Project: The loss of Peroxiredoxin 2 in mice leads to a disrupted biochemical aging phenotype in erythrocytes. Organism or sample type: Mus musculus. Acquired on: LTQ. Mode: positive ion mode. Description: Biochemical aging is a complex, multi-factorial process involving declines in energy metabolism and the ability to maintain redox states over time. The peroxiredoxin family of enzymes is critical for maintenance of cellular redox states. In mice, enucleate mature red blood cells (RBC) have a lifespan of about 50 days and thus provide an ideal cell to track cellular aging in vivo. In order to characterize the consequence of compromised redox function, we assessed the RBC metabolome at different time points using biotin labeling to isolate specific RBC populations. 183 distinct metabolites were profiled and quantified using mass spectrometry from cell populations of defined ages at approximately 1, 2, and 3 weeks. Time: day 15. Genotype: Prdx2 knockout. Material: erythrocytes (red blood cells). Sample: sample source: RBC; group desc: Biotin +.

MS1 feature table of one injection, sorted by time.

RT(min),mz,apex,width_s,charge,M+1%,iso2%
6.38,247.1,2.5e4,9,-,-,-
6.38,266.0,2.4e4,5,-,-,-
6.38,340.5,1.6e4,4,-,-,-
6.38,389.8,1.5e4,10,-,-,-
6.39,313.0,2.8e4,14,-,-,-
6.39,259.1,2.5e4,11,-,-,-
6.39,253.1,2.5e4,16,-,-,-
6.39,274.0,1.9e4,8,-,-,-
6.39,317.1,1.8e4,13,-,-,-
6.39,128.2,1.6e4,31,-,-,-
6.39,162.1,3.6e4,21,-,-,-
6.39,145.1,3.5e4,39,-,-,-
6.39,271.1,2.3e4,10,-,-,-
6.39,308.0,1.8e4,7,-,-,-
6.39,327.9,1.1e4,3,-,-,-
6.40,287.0,3.3e4,16,-,-,-
6.40,216.1,2.4e4,20,-,-,-
6.40,408.8,2.3e4,13,-,-,-
6.40,269.1,2.3e4,15,-,-,-
6.40,118.2,2.1e4,31,-,-,-
6.40,444.9,1.4e4,12,-,-,-
6.40,223.1,6.2e4,32,-,-,-
6.40,411.7,5.5e4,8,-,-,-
6.41,375.3,3.1e4,27,-,-,-
6.41,388.0,1.6e4,9,-,-,-
6.41,540.2,1.3e4,3,-,-,-
6.41,400.3,1.2e4,5,-,-,-
6.42,329.8,3.5e4,8,-,-,-
6.42,402.3,3.3e4,4,-,-,-
6.42,134.3,3.2e4,22,-,-,-
6.42,372.9,1.1e4,4,-,-,-
6.42,434.3,1.2e4,2,-,-,-
6.44,123.1,7.3e4,28,-,-,-
6.44,147.1,7.2e4,20,-,-,-
6.44,136.1,6.9e4,20,-,-,-
6.44,127.2,6.3e4,19,-,-,-
6.44,278.2,3.3e4,11,-,-,-
6.44,138.2,3.0e4,20,-,-,-
6.44,190.1,2.9e4,14,-,-,-
6.44,284.0,2.8e4,10,-,-,-
6.44,144.2,2.5e4,10,-,-,-
6.44,126.2,2.0e4,7,-,-,-
6.44,310.9,1.7e4,6,-,-,-
6.44,125.2,1.6e4,8,-,-,-
6.44,261.0,1.5e4,8,-,-,-
6.44,340.2,1.4e4,4,-,-,-
6.44,418.3,1.3e4,5,-,-,-
6.44,292.8,1.3e4,3,-,-,-
6.44,408.1,1.2e4,4,-,-,-
6.45,259.8,4.7e4,18,-,-,-
6.45,245.1,4.1e4,12,-,-,-
6.45,285.1,2.6e4,21,-,-,-
6.45,242.1,2.0e4,24,-,-,-
6.45,383.5,1.4e4,2,-,-,-
6.45,377.4,1.1e4,2,-,-,-
6.46,116.2,1.9e4,34,-,-,-
6.46,156.2,1.7e4,31,-,-,-
6.46,222.0,4.8e4,19,-,-,-
6.46,403.7,2.4e4,10,-,-,-
6.46,311.8,1.9e4,5,-,-,-
6.46,339.0,1.4e4,4,-,-,-
6.46,405.6,1.3e4,7,-,-,-
6.47,402.5,5.2e4,15,-,-,-
6.47,193.2,5.1e4,18,-,-,-
6.47,409.2,2.3e4,6,-,-,-
6.47,363.2,1.6e4,6,-,-,-
6.47,376.4,1.5e4,11,-,-,-
6.47,387.2,1.4e4,2,-,-,-
6.48,252.0,2.6e4,15,-,-,-
6.48,383.3,1.2e4,8,-,-,-
6.48,109.1,1.1e4,16,-,-,-
6.49,235.1,3.2e4,28,-,-,-
6.50,338.8,1.7e4,12,-,-,-
6.50,404.6,1.2e4,5,-,-,-
6.51,341.1,1.1e4,9,-,-,-
6.52,293.2,1.3e4,5,-,-,-
6.54,389.3,9.9e3,3,-,-,-
6.55,111.2,1.0e4,21,-,-,-
6.59,370.3,3.0e4,13,-,-,-
6.60,384.2,1.1e4,3,-,-,-
6.62,388.6,1.7e4,8,-,-,-
6.62,374.0,1.7e4,20,-,-,-
6.62,412.6,1.1e4,3,-,-,-
6.63,296.0,1.1e4,7,-,-,-
6.63,389.7,1.1e4,11,-,-,-
6.64,411.7,1.9e4,9,-,-,-
6.64,409.5,1.1e4,5,-,-,-
6.65,410.6,1.2e4,4,-,-,-
6.65,294.8,1.0e4,2,-,-,-
6.67,370.4,3.3e4,11,-,-,-
6.69,120.2,1.4e4,38,-,-,-
6.71,285.3,1.1e4,6,-,-,-
6.72,411.1,2.1e4,7,-,-,-
6.75,250.0,1.0e4,16,-,-,-
6.77,329.2,1.0e4,7,-,-,-
6.78,411.5,1.9e4,6,-,-,-
6.78,259.2,1.3e4,14,-,-,-
6.85,336.3,1.3e4,2,-,-,-
6.91,411.3,1.2e4,5,-,-,-
6.93,370.4,2.2e4,4,-,-,-
6.96,410.4,1.1e4,4,-,-,-
7.10,387.6,1.6e4,3,-,-,-
7.11,388.7,3.6e4,5,-,-,-
7.11,402.5,1.0e4,6,-,-,-
7.11,389.7,1.7e4,4,-,-,-
7.11,296.0,1.0e4,2,-,-,-
7.19,329.7,1.3e4,4,-,-,-
7.19,134.2,1.3e4,3,-,-,-
7.19,388.1,1.1e4,4,-,-,-
7.20,329.9,1.7e4,21,-,-,-
7.23,410.6,9.8e3,4,-,-,-
7.28,411.2,1.4e4,8,-,-,-
7.28,394.4,3.4e4,4,-,-,-
7.31,410.9,1.2e4,3,-,-,-
7.36,286.5,1.3e4,3,-,-,-
7.37,134.2,1.3e4,9,-,-,-
7.37,307.9,1.2e4,3,-,-,-
7.37,387.7,4.6e4,4,-,-,-
7.38,314.2,1.5e4,4,-,-,-
7.41,329.3,1.2e4,7,-,-,-
